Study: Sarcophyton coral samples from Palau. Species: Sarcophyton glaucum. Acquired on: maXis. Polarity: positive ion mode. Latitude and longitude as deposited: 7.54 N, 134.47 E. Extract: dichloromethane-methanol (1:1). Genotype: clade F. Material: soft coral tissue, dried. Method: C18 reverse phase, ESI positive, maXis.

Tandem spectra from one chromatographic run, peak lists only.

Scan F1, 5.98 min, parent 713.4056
337.1673 | 2; 339.1829 | 8; 340.1862 | 2; 397.1916 | 100; 398.1953 | 26; 399.1974 | 4; 713.4047 | 77

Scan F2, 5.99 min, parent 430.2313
135.0900 | 48; 137.0334 | 32; 175.0530 | 32; 209.0824 | 37; 233.1020 | 76; 242.1083 | 100; 251.1129 | 36; 253.1182 | 25; 262.1241 | 27; 311.1536 | 29; 329.1663 | 50; 347.1802 | 61; 373.1613 | 39; 391.1713 | 40; 391.2149 | 61; 391.7166 | 43; 400.2187 | 52; 400.7218 | 31

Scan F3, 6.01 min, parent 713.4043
337.1679 | 3; 339.1835 | 8; 397.1915 | 100; 398.1950 | 25; 399.1971 | 4; 713.4046 | 69

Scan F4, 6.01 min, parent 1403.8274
397.1916 | 8; 713.4045 | 100; 714.4082 | 46; 715.4114 | 12; 716.4138 | 2

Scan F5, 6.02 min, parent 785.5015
135.0903 | 17; 175.0532 | 20; 203.1625 | 8; 217.1761 | 9; 259.1552 | 13; 467.2708 | 25; 468.2757 | 10; 485.2816 | 27; 486.2887 | 13; 503.2753 | 26; 504.2817 | 9; 689.4570 | 15; 690.4628 | 10; 707.4702 | 26; 708.4728 | 19; 782.4727 | 35; 783.4843 | 100; 785.4979 | 43

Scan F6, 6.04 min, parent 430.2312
107.0555 | 23; 109.0716 | 13; 121.0738 | 13; 135.0900 | 21; 137.0340 | 20; 175.0543 | 23; 233.1023 | 71; 242.1080 | 100; 251.1142 | 25; 272.1208 | 14; 329.1679 | 25; 347.1789 | 55; 348.1795 | 16; 355.1473 | 16; 373.1629 | 19; 391.1736 | 17; 391.2128 | 16; 400.2212 | 19

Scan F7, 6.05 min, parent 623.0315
269.9218 | 4; 289.9296 | 7; 329.9467 | 4; 331.9429 | 10; 351.9500 | 7; 373.9547 | 4; 393.9630 | 20; 413.9707 | 10; 415.9665 | 12; 455.9823 | 16; 457.9789 | 7; 475.9893 | 20; 477.9851 | 30; 478.9840 | 4; 540.0042 | 86; 541.0082 | 9; 558.0151 | 29; 623.0313 | 100

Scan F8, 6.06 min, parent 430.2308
109.0704 | 15; 121.0728 | 14; 135.0900 | 28; 137.0327 | 23; 175.0537 | 21; 183.0819 | 26; 233.1027 | 65; 242.1081 | 100; 251.1140 | 18; 253.1193 | 18; 329.1678 | 26; 347.1810 | 85; 348.1844 | 14; 365.1929 | 15; 373.1595 | 16; 391.1728 | 16; 391.2151 | 20; 400.2198 | 13

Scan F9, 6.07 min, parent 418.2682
81.0377 | 3; 105.0395 | 2; 119.0570 | 5; 136.0472 | 3; 150.0649 | 6; 169.0773 | 2; 175.1248 | 4; 186.1120 | 2; 198.0384 | 3; 218.1328 | 32; 219.1348 | 4; 286.2029 | 4; 354.2676 | 43; 355.2714 | 6; 356.2742 | 3; 403.2439 | 5; 407.7100 | 2; 418.2679 | 100

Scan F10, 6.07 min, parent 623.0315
289.9302 | 5; 331.9438 | 9; 351.9500 | 6; 393.9635 | 16; 413.9691 | 12; 415.9657 | 10; 455.9824 | 14; 457.9772 | 5; 475.9894 | 15; 477.9851 | 30; 540.0042 | 78; 541.0048 | 10; 558.0154 | 30; 623.0322 | 100

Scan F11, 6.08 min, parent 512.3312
71.0509 | 6; 75.0091 | 19; 85.0676 | 17; 88.0065 | 47; 89.0099 | 5; 98.9527 | 100; 99.0860 | 9; 106.0192 | 34; 113.1019 | 5; 154.9862 | 69; 155.9894 | 8; 172.9989 | 45; 185.9944 | 18; 327.3157 | 49; 328.3162 | 10; 407.2863 | 14; 425.2940 | 35; 426.2989 | 7

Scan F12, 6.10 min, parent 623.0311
269.9221 | 4; 289.9309 | 4; 331.9429 | 9; 351.9520 | 4; 353.9454 | 5; 373.9573 | 4; 393.9633 | 16; 395.9601 | 3; 413.9698 | 12; 415.9662 | 10; 455.9833 | 17; 457.9797 | 5; 475.9887 | 20; 477.9847 | 31; 540.0044 | 84; 541.0064 | 8; 558.0153 | 27; 623.0322 | 100

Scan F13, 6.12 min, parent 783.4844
135.0905 | 3; 175.0538 | 4; 319.2150 | 2; 339.1839 | 5; 465.2568 | 4; 467.2725 | 100; 468.2758 | 31; 469.2789 | 6; 485.2823 | 2; 503.2791 | 4; 689.4603 | 2; 707.4683 | 4; 708.4744 | 2; 781.4688 | 16; 783.4831 | 87

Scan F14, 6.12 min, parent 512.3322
71.0499 | 18; 85.0673 | 40; 88.0056 | 47; 98.9527 | 100; 106.0189 | 23; 154.9860 | 93; 172.9991 | 60; 185.9957 | 37; 195.0858 | 22; 204.0872 | 24; 306.3023 | 43; 324.3142 | 37; 325.3222 | 16; 327.3145 | 39; 338.2955 | 22; 425.2978 | 35; 460.3119 | 14; 478.3242 | 35

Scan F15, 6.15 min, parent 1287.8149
339.1830 | 17; 340.1855 | 4; 655.3973 | 100; 656.4009 | 42; 657.4036 | 10

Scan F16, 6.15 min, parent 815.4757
416.2171 | 3; 416.7095 | 2; 417.2079 | 1; 430.2319 | 1; 465.2531 | 1; 466.2669 | 1; 467.2719 | 1; 468.2866 | 1; 469.2859 | 1; 485.2850 | 6; 486.2877 | 3; 781.4728 | 1; 783.4748 | 1; 797.4631 | 1; 798.4720 | 1; 812.4884 | 1; 813.4742 | 5; 815.4770 | 100

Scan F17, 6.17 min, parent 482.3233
109.0203 | 3; 136.0471 | 11; 150.0636 | 7; 206.1314 | 2; 220.1484 | 6; 276.2153 | 3; 347.2790 | 3; 358.3000 | 43; 359.3046 | 12; 360.3126 | 5; 407.2781 | 3; 418.3217 | 60; 419.3259 | 20; 422.3000 | 100; 423.3032 | 26; 424.2993 | 7; 467.2944 | 3; 482.3228 | 91

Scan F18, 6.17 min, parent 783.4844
135.0899 | 1; 175.0536 | 1; 339.1836 | 3; 340.1872 | 1; 465.2570 | 8; 466.2610 | 2; 467.2734 | 26; 468.2760 | 8; 469.2816 | 2; 713.4016 | 1; 781.4698 | 8; 783.4845 | 100

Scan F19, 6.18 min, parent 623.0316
289.9305 | 5; 331.9438 | 8; 333.9403 | 4; 351.9517 | 6; 393.9631 | 15; 413.9694 | 11; 415.9662 | 11; 455.9842 | 14; 457.9795 | 5; 475.9883 | 17; 477.9845 | 31; 540.0038 | 83; 541.0062 | 9; 558.0157 | 26; 623.0322 | 100

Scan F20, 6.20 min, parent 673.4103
109.0718 | 7; 121.0740 | 8; 135.0906 | 6; 339.1859 | 9; 353.2014 | 15; 354.2016 | 7; 355.1789 | 55; 356.1831 | 13; 551.3864 | 6; 567.3839 | 11; 569.3972 | 6; 595.3806 | 11; 613.3898 | 20; 614.3911 | 6; 653.3850 | 9; 670.3811 | 10; 671.3925 | 100; 673.4068 | 23

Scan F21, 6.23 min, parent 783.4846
317.2003 | 1; 319.2121 | 1; 339.1835 | 5; 340.1860 | 1; 397.1933 | 1; 434.3378 | 1; 465.2547 | 7; 466.2581 | 2; 467.2724 | 33; 468.2767 | 12; 469.2823 | 3; 485.2807 | 1; 713.4034 | 3; 714.4142 | 1; 765.4730 | 1; 781.4694 | 16; 783.4846 | 100

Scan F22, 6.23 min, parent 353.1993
97.0350 | 3; 105.0402 | 3; 119.0564 | 4; 123.0538 | 5; 124.0542 | 5; 131.0587 | 5; 133.0749 | 4; 159.0568 | 2; 173.1100 | 4; 179.1212 | 6; 180.1280 | 5; 185.1126 | 3; 213.1486 | 3; 294.2032 | 5; 339.1768 | 3; 350.2699 | 3; 351.2730 | 3; 353.1989 | 100

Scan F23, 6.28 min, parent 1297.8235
149.0719 | 3; 333.1954 | 4; 567.3826 | 8; 569.3936 | 3; 585.3937 | 18; 586.3972 | 7; 587.4047 | 3; 595.3779 | 10; 596.3824 | 4; 603.4045 | 7; 604.4074 | 3; 613.3889 | 45; 614.3933 | 20; 615.3954 | 5; 631.3997 | 100; 632.4037 | 42; 633.4058 | 10; 655.3983 | 5

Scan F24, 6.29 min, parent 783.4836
319.2142 | 1; 339.1820 | 6; 393.1962 | 2; 465.2574 | 30; 466.2618 | 9; 467.2722 | 34; 468.2759 | 9; 469.2820 | 2; 781.4694 | 60; 783.4840 | 100

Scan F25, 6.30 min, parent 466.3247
84.0475 | 2; 154.9865 | 6; 294.3032 | 100; 295.3065 | 26; 296.3093 | 2; 312.3148 | 26; 313.3179 | 6; 392.2853 | 6; 448.3136 | 6; 466.3250 | 9

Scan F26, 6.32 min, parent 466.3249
154.9856 | 6; 294.3029 | 100; 295.3068 | 23; 312.3141 | 28; 313.3178 | 7; 392.2838 | 6; 448.3120 | 6; 463.2352 | 2; 464.2298 | 7; 466.3241 | 8

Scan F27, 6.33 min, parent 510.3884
86.0634 | 10; 104.0765 | 100; 105.0797 | 6; 124.9721 | 20; 166.0400 | 3; 184.0521 | 78; 185.0556 | 5; 510.3886 | 79

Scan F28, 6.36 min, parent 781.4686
104.0764 | 1; 317.1991 | 1; 319.2136 | 1; 339.1830 | 6; 340.1875 | 1; 365.1997 | 2; 393.1961 | 4; 394.2016 | 1; 465.2571 | 28; 466.2617 | 9; 467.2725 | 29; 468.2770 | 7; 469.2793 | 1; 681.4139 | 1; 682.4158 | 1; 709.4112 | 3; 710.4136 | 1; 781.4686 | 100

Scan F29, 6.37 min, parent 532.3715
86.0637 | 4; 104.0770 | 19; 146.9568 | 5; 429.2688 | 2; 473.2956 | 100; 474.2991 | 27; 475.3024 | 5; 532.3734 | 17

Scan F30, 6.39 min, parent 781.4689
317.1961 | 1; 339.1833 | 6; 340.1879 | 2; 365.1998 | 1; 393.1958 | 4; 394.2018 | 2; 465.2577 | 31; 466.2603 | 9; 467.2726 | 19; 468.2768 | 4; 469.2786 | 1; 681.4120 | 1; 709.4080 | 2; 710.4123 | 1; 781.4681 | 100

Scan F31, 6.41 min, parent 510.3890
86.0636 | 12; 104.0766 | 100; 105.0801 | 8; 124.9719 | 23; 166.0389 | 3; 184.0523 | 75; 185.0560 | 6; 510.3882 | 56

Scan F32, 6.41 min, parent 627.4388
297.1752 | 3; 311.1832 | 3; 325.2025 | 100; 326.2060 | 25; 327.2159 | 6; 343.2192 | 2; 542.0112 | 4; 585.3970 | 2; 613.3851 | 3; 624.0342 | 21; 625.0433 | 4; 625.3902 | 2

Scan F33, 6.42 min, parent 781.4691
95.0526 | 1; 109.0731 | 1; 135.0891 | 1; 159.0934 | 1; 175.0529 | 1; 184.0527 | 2; 339.1816 | 5; 393.1961 | 3; 394.1976 | 1; 465.2575 | 31; 466.2609 | 12; 467.2708 | 14; 468.2776 | 5; 681.4195 | 2; 709.4128 | 2; 713.4060 | 2; 779.4518 | 2; 781.4687 | 100

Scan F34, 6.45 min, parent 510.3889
86.0634 | 8; 104.0764 | 100; 105.0800 | 7; 124.9728 | 22; 166.0398 | 4; 184.0522 | 87; 185.0550 | 7; 240.0836 | 3; 508.3718 | 4; 510.3883 | 74

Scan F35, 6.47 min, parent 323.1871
105.0401 | 5; 107.0542 | 5; 109.0370 | 4; 119.0563 | 5; 121.0722 | 3; 135.0888 | 3; 145.0719 | 5; 147.0931 | 5; 149.0702 | 5; 151.0877 | 4; 163.0907 | 4; 168.9938 | 4; 173.1155 | 3; 175.1267 | 3; 225.1451 | 5; 251.1088 | 3; 282.3029 | 3; 323.1866 | 100

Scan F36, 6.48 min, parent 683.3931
339.1833 | 9; 340.1861 | 2; 367.1793 | 31; 368.1821 | 7; 369.1858 | 1; 639.4034 | 1; 655.3994 | 1; 665.3836 | 1; 683.3931 | 100

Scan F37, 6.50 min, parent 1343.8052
683.3934 | 100; 684.3968 | 45; 685.3989 | 11

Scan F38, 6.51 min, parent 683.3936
339.1834 | 11; 340.1871 | 2; 367.1791 | 36; 368.1827 | 8; 369.1873 | 1; 639.4047 | 1; 655.3986 | 1; 665.3864 | 1; 683.3934 | 100

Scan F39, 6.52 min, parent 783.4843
319.2128 | 1; 339.1823 | 3; 340.1852 | 1; 393.1985 | 1; 465.2567 | 5; 466.2623 | 2; 467.2726 | 30; 468.2770 | 11; 469.2792 | 2; 471.3246 | 4; 765.4728 | 1; 781.4683 | 12; 783.4836 | 100

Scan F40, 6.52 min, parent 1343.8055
655.3973 | 5; 671.3910 | 4; 683.3921 | 100; 684.3973 | 46; 685.4011 | 14; 686.4019 | 3; 697.4084 | 3; 713.4064 | 7; 714.4036 | 3

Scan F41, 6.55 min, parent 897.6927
75.0094 | 5; 85.0668 | 3; 93.0224 | 32; 113.1036 | 3; 127.1213 | 2; 133.0243 | 3; 141.1374 | 3; 155.1562 | 3; 184.0507 | 4; 299.2799 | 5; 300.2875 | 2; 317.2943 | 100; 318.2979 | 22; 319.3044 | 3; 395.3101 | 7; 396.3154 | 3; 453.7181 | 2; 471.3267 | 5

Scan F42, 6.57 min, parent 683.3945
91.0217 | 1; 339.1836 | 11; 340.1904 | 1; 365.1664 | 1; 367.1790 | 26; 368.1828 | 5; 369.1601 | 2; 369.1898 | 3; 369.2296 | 3; 370.2336 | 1; 371.1803 | 1; 381.1934 | 1; 639.3947 | 2; 640.4067 | 1; 665.3846 | 1; 680.4766 | 1; 681.3908 | 2; 683.3931 | 100

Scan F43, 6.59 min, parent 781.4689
317.1933 | 1; 339.1824 | 3; 365.1961 | 2; 393.1982 | 4; 394.2010 | 1; 440.3089 | 1; 465.2562 | 41; 466.2614 | 16; 467.2718 | 12; 468.2765 | 5; 681.4171 | 3; 682.4139 | 1; 709.4091 | 3; 710.4168 | 1; 779.4521 | 1; 781.4691 | 100

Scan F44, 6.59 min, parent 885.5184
104.0764 | 2; 381.1949 | 1; 440.3109 | 2; 467.2733 | 1; 509.2837 | 1; 520.5038 | 1; 527.2958 | 20; 528.2986 | 5; 529.3085 | 1; 823.4874 | 1; 824.4836 | 1; 825.4949 | 10; 826.4976 | 5; 827.5012 | 2; 829.4499 | 1; 871.4693 | 2; 883.5021 | 10; 885.5179 | 100

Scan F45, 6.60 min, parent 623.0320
287.9343 | 5; 289.9312 | 5; 331.9439 | 10; 351.9499 | 7; 393.9636 | 17; 395.9601 | 4; 413.9701 | 10; 415.9644 | 10; 455.9833 | 14; 457.9787 | 4; 475.9905 | 18; 477.9858 | 33; 540.0037 | 84; 541.0074 | 9; 558.0166 | 27; 623.0321 | 100

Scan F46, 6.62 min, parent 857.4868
398.2041 | 2; 398.7062 | 1; 407.2107 | 2; 407.7127 | 1; 408.2137 | 1; 416.2139 | 1; 437.2224 | 2; 437.7230 | 1; 438.2257 | 1; 797.4647 | 10; 798.4690 | 5; 799.4716 | 2; 800.4719 | 1; 854.9785 | 1; 855.4782 | 1; 857.4866 | 100

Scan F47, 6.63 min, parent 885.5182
104.0763 | 1; 381.1949 | 2; 391.2385 | 1; 479.2002 | 2; 509.2847 | 1; 521.2144 | 3; 527.2960 | 33; 528.3007 | 12; 529.3017 | 2; 807.4857 | 2; 825.4972 | 5; 826.4986 | 4; 867.5096 | 1; 868.5162 | 1; 871.4661 | 8; 872.4710 | 3; 883.5076 | 2; 885.5179 | 100

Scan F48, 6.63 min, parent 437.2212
81.0354 | 19; 123.0895 | 35; 135.0901 | 19; 260.1116 | 19; 334.1747 | 13; 347.1805 | 15; 353.2024 | 26; 356.1701 | 15; 362.2072 | 37; 365.1767 | 15; 384.2075 | 17; 389.1995 | 43; 389.6984 | 24; 398.2030 | 100; 398.7049 | 43; 399.2127 | 13; 407.2098 | 77; 407.7110 | 38

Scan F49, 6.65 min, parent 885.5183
104.0755 | 1; 381.1975 | 1; 467.2750 | 1; 509.2853 | 2; 510.2957 | 1; 520.5039 | 1; 527.2959 | 36; 528.2995 | 13; 529.3034 | 3; 807.4808 | 3; 808.4888 | 2; 825.4981 | 6; 826.5012 | 3; 867.5054 | 3; 868.5038 | 2; 871.4738 | 1; 883.4943 | 2; 885.5178 | 100

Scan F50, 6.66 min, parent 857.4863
104.0764 | 2; 184.0497 | 2; 391.2548 | 1; 391.2813 | 1; 428.3668 | 2; 482.3589 | 3; 526.2788 | 1; 527.2968 | 2; 528.3045 | 3; 529.3106 | 1; 668.6122 | 2; 669.6161 | 1; 797.4625 | 8; 798.4682 | 4; 799.4737 | 1; 842.6136 | 1; 855.4617 | 2; 857.4877 | 100

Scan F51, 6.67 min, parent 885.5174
104.0767 | 1; 381.1960 | 2; 467.2730 | 1; 509.2850 | 2; 510.2913 | 1; 520.5051 | 1; 527.2954 | 35; 528.2986 | 12; 529.3021 | 2; 807.4845 | 3; 808.4864 | 2; 825.4976 | 4; 826.4964 | 2; 867.5060 | 3; 868.5035 | 2; 885.5170 | 100

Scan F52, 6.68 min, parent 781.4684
107.0555 | 3; 109.0710 | 2; 135.0909 | 4; 203.1597 | 5; 339.1833 | 3; 393.1965 | 5; 465.2567 | 31; 466.2604 | 11; 467.2706 | 11; 468.2772 | 4; 501.2607 | 12; 502.2636 | 4; 513.2617 | 13; 514.2656 | 6; 681.4131 | 4; 709.4096 | 3; 779.4563 | 2; 781.4682 | 100

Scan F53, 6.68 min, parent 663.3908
151.0873 | 39; 161.0724 | 19; 179.0850 | 100; 203.1222 | 17; 253.1791 | 20; 281.1780 | 32; 299.1869 | 55; 311.1536 | 19; 329.1636 | 22; 347.1778 | 18; 599.3715 | 33; 600.3765 | 18; 625.3877 | 53; 626.3911 | 21; 643.4013 | 45; 644.4058 | 17; 645.3816 | 32; 661.4138 | 21

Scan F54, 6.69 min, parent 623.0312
269.9248 | 4; 289.9300 | 5; 291.9248 | 4; 329.9481 | 4; 331.9452 | 8; 351.9500 | 7; 353.9489 | 4; 393.9642 | 19; 413.9708 | 12; 415.9665 | 10; 455.9832 | 17; 457.9748 | 4; 475.9894 | 14; 477.9871 | 27; 540.0042 | 85; 541.0085 | 9; 558.0152 | 27; 623.0325 | 100

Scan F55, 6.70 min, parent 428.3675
84.9951 | 100; 85.9985 | 5; 144.0766 | 14; 267.2527 | 4; 369.2913 | 16; 370.2933 | 4; 428.3671 | 89

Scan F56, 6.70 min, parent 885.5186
381.1957 | 2; 467.2743 | 1; 509.2828 | 1; 510.2945 | 1; 527.2958 | 41; 528.2999 | 12; 529.3049 | 3; 807.4898 | 3; 808.4887 | 2; 815.4695 | 1; 825.4943 | 5; 826.4999 | 3; 867.5038 | 3; 868.5117 | 1; 885.5177 | 100

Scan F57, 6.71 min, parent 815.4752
175.0536 | 1; 349.2243 | 1; 486.2910 | 4; 487.2940 | 1; 489.2208 | 1; 813.4644 | 1; 813.5246 | 1; 815.4750 | 100

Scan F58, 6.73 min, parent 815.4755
119.0567 | 1; 124.0590 | 1; 133.0752 | 1; 135.0893 | 1; 149.1060 | 1; 175.0532 | 4; 189.1431 | 1; 295.1545 | 1; 349.2221 | 1; 449.2211 | 1; 465.2268 | 1; 485.2849 | 1; 486.2917 | 12; 487.2952 | 3; 489.2129 | 1; 797.4619 | 1; 813.4646 | 8; 815.4749 | 100

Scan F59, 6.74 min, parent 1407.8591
399.2072 | 5; 713.4081 | 2; 715.4205 | 100; 716.4231 | 45; 717.4269 | 11

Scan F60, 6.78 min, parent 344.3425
74.0249 | 75; 107.0566 | 14; 119.0572 | 28; 121.0721 | 15; 133.0744 | 14; 149.0696 | 23; 157.0776 | 14; 159.0930 | 15; 161.0710 | 15; 161.1089 | 15; 171.0939 | 15; 175.0892 | 29; 199.1265 | 15; 215.1241 | 14; 227.1254 | 13; 300.2194 | 15; 342.2330 | 16; 344.3412 | 100

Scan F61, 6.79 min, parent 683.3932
339.1829 | 27; 340.1857 | 6; 367.1792 | 78; 368.1828 | 18; 369.1870 | 2; 639.4015 | 2; 665.3843 | 2; 683.3938 | 100

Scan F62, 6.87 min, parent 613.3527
105.0393 | 47; 121.0735 | 95; 145.0753 | 71; 147.0911 | 54; 149.0718 | 100; 157.0770 | 84; 159.0926 | 46; 163.0887 | 47; 169.0781 | 60; 173.1093 | 50; 183.0958 | 62; 207.0982 | 48; 209.1114 | 49; 211.1293 | 72; 223.1310 | 55; 233.1138 | 49; 319.1969 | 52; 553.3292 | 88

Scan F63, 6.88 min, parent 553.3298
119.0562 | 55; 131.0580 | 45; 145.0770 | 50; 157.0775 | 49; 169.0798 | 68; 171.0939 | 66; 181.0789 | 46; 183.0938 | 43; 193.0812 | 46; 196.1046 | 44; 197.1134 | 40; 207.0969 | 39; 208.1047 | 40; 211.1294 | 100; 221.1141 | 41; 225.1480 | 38; 235.1306 | 48; 553.3283 | 61

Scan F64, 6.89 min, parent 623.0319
289.9303 | 5; 290.9157 | 4; 291.9253 | 4; 331.9448 | 8; 351.9521 | 7; 393.9636 | 21; 395.9605 | 4; 413.9695 | 11; 415.9662 | 10; 455.9838 | 14; 457.9779 | 5; 475.9904 | 17; 477.9853 | 30; 478.9831 | 4; 540.0035 | 78; 541.0078 | 9; 558.0160 | 28; 623.0316 | 100

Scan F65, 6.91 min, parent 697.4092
321.1725 | 11; 322.1735 | 2; 339.1832 | 36; 340.1881 | 11; 341.1952 | 2; 355.1771 | 2; 380.1875 | 4; 381.1952 | 39; 382.2001 | 8; 383.2047 | 3; 593.3923 | 4; 619.3707 | 2; 637.3881 | 28; 638.3898 | 13; 639.3949 | 4; 640.4059 | 2; 695.3900 | 3; 697.4095 | 100

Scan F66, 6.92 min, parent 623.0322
269.9252 | 4; 289.9292 | 5; 331.9435 | 9; 351.9505 | 6; 373.9544 | 4; 393.9634 | 14; 413.9713 | 7; 415.9655 | 10; 455.9820 | 14; 457.9796 | 5; 475.9901 | 17; 477.9846 | 35; 540.0037 | 80; 541.0057 | 9; 558.0148 | 24; 623.0319 | 100

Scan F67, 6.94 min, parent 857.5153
353.1997 | 3; 440.3118 | 20; 441.3154 | 5; 442.3127 | 1; 467.2726 | 1; 482.3559 | 1; 527.2961 | 20; 528.3020 | 14; 529.3021 | 3; 530.3093 | 1; 668.6041 | 1; 669.6092 | 1; 797.4642 | 6; 798.4705 | 3; 799.4787 | 2; 800.4741 | 1; 855.4731 | 3; 857.5075 | 100

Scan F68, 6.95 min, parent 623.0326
287.9337 | 4; 289.9301 | 5; 290.9151 | 4; 291.9256 | 4; 331.9439 | 7; 351.9510 | 5; 373.9556 | 4; 393.9631 | 16; 413.9705 | 11; 415.9658 | 12; 455.9815 | 17; 457.9799 | 5; 475.9915 | 17; 477.9851 | 28; 540.0032 | 82; 541.0086 | 8; 558.0142 | 30; 623.0316 | 100

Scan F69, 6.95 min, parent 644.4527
86.0633 | 1; 104.0766 | 32; 105.0805 | 3; 132.0753 | 11; 133.0778 | 1; 262.2380 | 1; 264.2541 | 2; 280.2520 | 2; 339.1844 | 1; 500.4817 | 2; 502.4924 | 3; 503.5002 | 1; 518.4881 | 2; 520.5058 | 4; 521.5102 | 1; 641.4188 | 3; 642.4184 | 1; 644.4526 | 100

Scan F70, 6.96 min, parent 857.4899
376.3104 | 2; 440.3114 | 45; 441.3145 | 12; 442.3121 | 3; 527.2957 | 10; 528.3019 | 7; 529.3069 | 3; 797.4630 | 10; 798.4686 | 5; 799.4715 | 2; 855.4729 | 1; 857.4890 | 100

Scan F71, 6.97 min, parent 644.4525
86.0630 | 1; 104.0766 | 36; 105.0801 | 2; 132.0753 | 13; 133.0789 | 1; 262.2378 | 1; 264.2553 | 2; 280.2490 | 1; 339.1832 | 1; 340.1867 | 1; 500.4816 | 1; 502.4943 | 3; 518.4901 | 1; 520.5048 | 2; 521.5077 | 1; 641.4119 | 2; 642.4199 | 1; 644.4528 | 100

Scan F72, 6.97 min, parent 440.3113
124.0093 | 1; 125.0161 | 1; 130.0041 | 1; 152.0434 | 9; 166.0617 | 3; 194.0963 | 1; 222.1291 | 1; 236.1445 | 2; 292.2121 | 1; 306.2291 | 2; 360.3149 | 8; 361.3177 | 2; 362.2947 | 2; 376.3112 | 20; 377.3114 | 6; 378.3193 | 1; 425.2867 | 3; 440.3110 | 100

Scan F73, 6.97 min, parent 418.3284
90.0048 | 4; 108.0179 | 15; 336.3163 | 47; 337.3182 | 10; 354.3276 | 100; 355.3311 | 19; 356.3358 | 3

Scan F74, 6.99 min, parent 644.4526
104.0768 | 39; 105.0797 | 3; 132.0750 | 14; 262.2381 | 2; 264.2525 | 5; 280.2496 | 3; 325.2041 | 2; 339.1819 | 4; 340.1841 | 2; 500.4812 | 5; 502.4942 | 6; 503.4990 | 2; 518.4919 | 4; 520.5072 | 7; 521.5111 | 2; 641.4147 | 7; 642.4233 | 4; 644.4518 | 100
